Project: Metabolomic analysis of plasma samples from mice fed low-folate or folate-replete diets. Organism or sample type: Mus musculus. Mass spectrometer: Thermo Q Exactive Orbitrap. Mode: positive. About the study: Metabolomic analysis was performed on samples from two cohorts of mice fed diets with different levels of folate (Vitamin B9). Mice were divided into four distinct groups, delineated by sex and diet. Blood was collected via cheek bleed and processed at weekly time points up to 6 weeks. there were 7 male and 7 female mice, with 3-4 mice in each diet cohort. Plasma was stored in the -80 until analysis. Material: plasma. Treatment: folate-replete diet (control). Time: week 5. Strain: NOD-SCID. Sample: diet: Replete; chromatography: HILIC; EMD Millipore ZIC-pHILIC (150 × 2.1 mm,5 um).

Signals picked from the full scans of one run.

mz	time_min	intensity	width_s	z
305.134	6.79	1.0e6	17	1
139.050	6.85	1.1e8	13	1
121.040	6.85	3.8e6	11	1
614.180	6.85	9.0e5	62	-
754.217	6.85	8.8e5	12	1
140.048	6.87	7.6e5	8	-
139.046	6.89	8.6e5	14	-
139.056	6.89	7.6e5	13	-
144.982	6.93	4.7e6	255	-
235.913	6.93	8.0e5	163	-
104.071	6.97	6.5e6	8	-
114.091	6.97	2.6e6	314	-
146.980	6.97	2.1e6	35	1
95.060	6.97	1.3e6	82	-
267.059	6.99	1.1e6	13	-
148.097	6.99	9.3e5	12	-
157.061	6.99	7.3e5	13	-
73.065	7.03	3.1e6	4	-
72.081	7.03	1.2e6	4	-
834.817	7.07	6.9e5	24	-
130.086	7.09	5.6e6	8	1
212.105	7.09	6.8e5	37	-
89.060	7.13	5.1e6	430	-
73.065	7.13	3.9e6	14	-
261.144	7.13	1.7e6	17	1
240.109	7.13	7.5e5	14	1
72.081	7.15	1.2e7	10	1
124.087	7.15	3.1e6	10	-
295.129	7.15	7.8e5	18	-
927.240	7.15	6.7e5	23	-
77.091	7.17	1.6e6	7	-
118.086	7.19	4.4e7	14	1
616.175	7.19	1.3e7	81	1
170.092	7.19	8.6e6	17	1
733.255	7.19	3.3e6	15	1
212.085	7.19	8.0e5	156	-
124.100	7.23	3.3e6	6	-
212.106	7.23	7.3e5	25	-
927.128	7.27	7.2e5	18	-
72.081	7.29	1.2e7	12	-
146.980	7.33	1.7e6	68	-
152.057	7.35	9.0e5	13	-
125.071	7.41	2.0e6	87	-
212.091	7.41	1.4e6	7	-
135.102	7.43	3.3e7	5	-
117.074	7.43	6.9e6	14	1
116.074	7.45	7.1e5	16	-
731.239	7.49	3.8e6	12	1
116.071	7.51	1.4e8	10	1
122.084	7.51	2.4e7	12	-
70.065	7.51	3.9e6	13	1
75.076	7.51	2.0e6	12	-
327.158	7.51	1.0e6	16	1
968.140	7.51	8.5e5	19	-
121.081	7.51	8.5e5	12	-
135.102	7.53	3.2e7	330	-
970.919	7.53	7.9e5	27	-
968.251	7.55	1.4e6	20	3
970.587	7.55	1.3e6	41	-
970.698	7.57	1.2e6	35	-
189.123	7.61	1.4e6	13	-
968.472	7.65	2.6e6	23	3
158.154	7.67	3.9e6	25	1
797.249	7.67	1.1e6	13	1
182.081	7.69	2.7e7	13	1
165.055	7.69	1.0e7	13	1
119.049	7.69	2.5e6	13	1
968.917	7.69	1.3e6	32	-
226.045	7.69	7.3e5	14	-
136.076	7.70	1.2e7	14	1
192.108	7.70	7.0e6	14	-
123.044	7.70	4.1e6	13	1
145.100	7.70	2.9e6	13	-
968.362	7.70	1.9e6	35	3
970.142	7.70	9.1e5	30	3
170.093	7.72	4.7e6	14	1
174.085	7.72	2.7e6	13	-
147.044	7.72	2.6e6	15	1
130.068	7.72	1.1e6	13	-
229.155	7.72	9.7e5	13	-
873.829	7.74	1.1e6	13	-
873.627	7.76	2.0e6	11	-
873.428	7.76	2.0e6	24	-
970.253	7.76	1.2e6	31	-
970.809	7.76	8.5e5	35	-
873.929	7.76	7.8e5	18	-
873.528	7.78	1.6e6	27	-
674.851	7.78	7.0e5	8	-
875.330	7.80	7.1e5	17	-
873.328	7.82	1.3e6	25	-
743.641	7.84	1.2e6	26	-
676.356	7.86	1.0e6	10	-
782.673	7.88	9.4e5	16	-
743.490	7.88	8.0e5	6	-
875.529	7.88	7.6e5	8	-
162.112	7.90	1.0e8	6	1
970.365	7.90	1.7e6	30	-
826.156	7.90	7.2e5	33	-
874.869	7.90	6.8e5	7	-
250.051	7.92	2.2e6	137	-
743.590	7.92	1.6e6	5	-
708.325	7.92	1.4e6	43	-
676.128	7.92	1.3e6	10	-
873.228	7.92	1.1e6	24	2
646.776	7.92	9.4e5	17	-
875.131	7.92	6.6e5	33	2
782.885	7.94	1.0e6	6	-
162.107	7.94	9.9e5	6	-
646.819	7.94	9.4e5	16	-
743.892	7.94	6.7e5	13	-
782.831	7.96	1.1e6	25	-
826.266	7.96	8.6e5	8	1
162.120	7.96	6.9e5	12	-
646.646	7.96	6.7e5	6	-
783.043	7.96	6.7e5	19	-
160.133	7.98	1.2e7	13	1
743.842	7.98	1.0e6	8	-
742.239	7.98	9.7e5	6	-
875.231	7.98	9.0e5	30	-
675.946	7.98	7.6e5	20	-
146.118	8.00	2.0e6	11	-
743.791	8.00	1.6e6	12	-
676.173	8.00	1.5e6	14	-
708.229	8.00	1.2e6	43	-
743.742	8.00	1.2e6	20	-
676.265	8.00	9.7e5	18	-
826.211	8.00	8.6e5	8	-
708.134	8.02	1.0e6	15	3
279.101	8.02	9.2e5	13	-
244.129	8.02	6.7e5	24	-
676.219	8.04	1.6e6	11	-
706.798	8.04	7.3e5	15	3
315.082	8.04	6.9e5	12	-
676.083	8.06	1.4e6	13	-
782.620	8.06	9.2e5	8	-
675.991	8.06	9.1e5	13	-
708.277	8.08	1.6e6	14	-
708.182	8.08	1.1e6	25	-
676.309	8.08	9.7e5	19	-
674.808	8.10	9.8e5	11	-
646.733	8.12	7.0e5	14	-
708.373	8.14	1.5e6	24	-
782.726	8.14	1.3e6	15	-
675.035	8.14	8.5e5	13	-
782.779	8.16	9.7e5	19	-
676.037	8.16	9.6e5	11	2
203.139	8.16	7.0e5	14	-
175.108	8.18	1.3e6	13	-
742.189	8.18	9.6e5	22	-
710.875	8.18	8.0e5	6	-
708.420	8.20	1.3e6	36	-
708.565	8.20	7.6e5	7	-
742.088	8.20	7.5e5	21	-
646.689	8.20	7.5e5	12	-
674.944	8.20	7.1e5	31	-
646.907	8.20	6.7e5	19	-
706.847	8.20	6.5e5	14	1
743.691	8.22	1.3e6	20	-
188.035	8.22	1.0e6	9	-
708.515	8.22	9.2e5	7	-
706.989	8.22	7.1e5	24	-
166.053	8.24	4.8e6	11	1
742.138	8.24	1.1e6	12	-
674.853	8.24	1.1e6	22	-
674.762	8.24	9.6e5	14	-
874.751	8.24	8.5e5	13	-
149.027	8.24	7.3e5	12	-
743.541	8.26	1.1e6	9	-
781.196	8.26	7.2e5	11	-
706.941	8.30	7.8e5	24	-
247.129	8.32	1.2e6	11	-
674.898	8.34	9.5e5	8	-
742.289	8.34	8.6e5	9	-
646.864	8.34	6.9e5	28	-
782.937	8.38	7.3e5	12	-
235.081	8.40	6.5e5	62	-
106.086	8.42	2.1e7	16	1
88.076	8.42	1.9e6	21	-
674.715	8.42	6.8e5	11	-
676.310	8.44	8.7e5	9	-
706.893	8.46	7.9e5	40	-
742.339	8.48	9.1e5	22	-
241.130	8.52	1.2e6	12	-
708.517	8.52	6.7e5	7	-
744.728	8.53	8.3e5	14	-
781.196	8.53	7.5e5	7	-
200.103	8.59	1.7e6	13	-
669.179	8.59	1.0e6	15	1
174.087	8.59	6.6e5	13	-
212.095	8.61	1.2e8	28	1
198.097	8.63	6.8e5	9	-
743.640	8.67	8.7e5	8	-
823.010	8.69	7.4e5	14	-
302.071	8.71	2.1e6	21	-
674.897	8.75	7.1e5	9	-
244.079	8.77	1.4e6	14	-
750.151	8.77	6.9e5	19	-
708.133	8.81	8.3e5	8	-
744.726	8.81	8.1e5	9	-
74.060	8.83	3.2e6	12	-
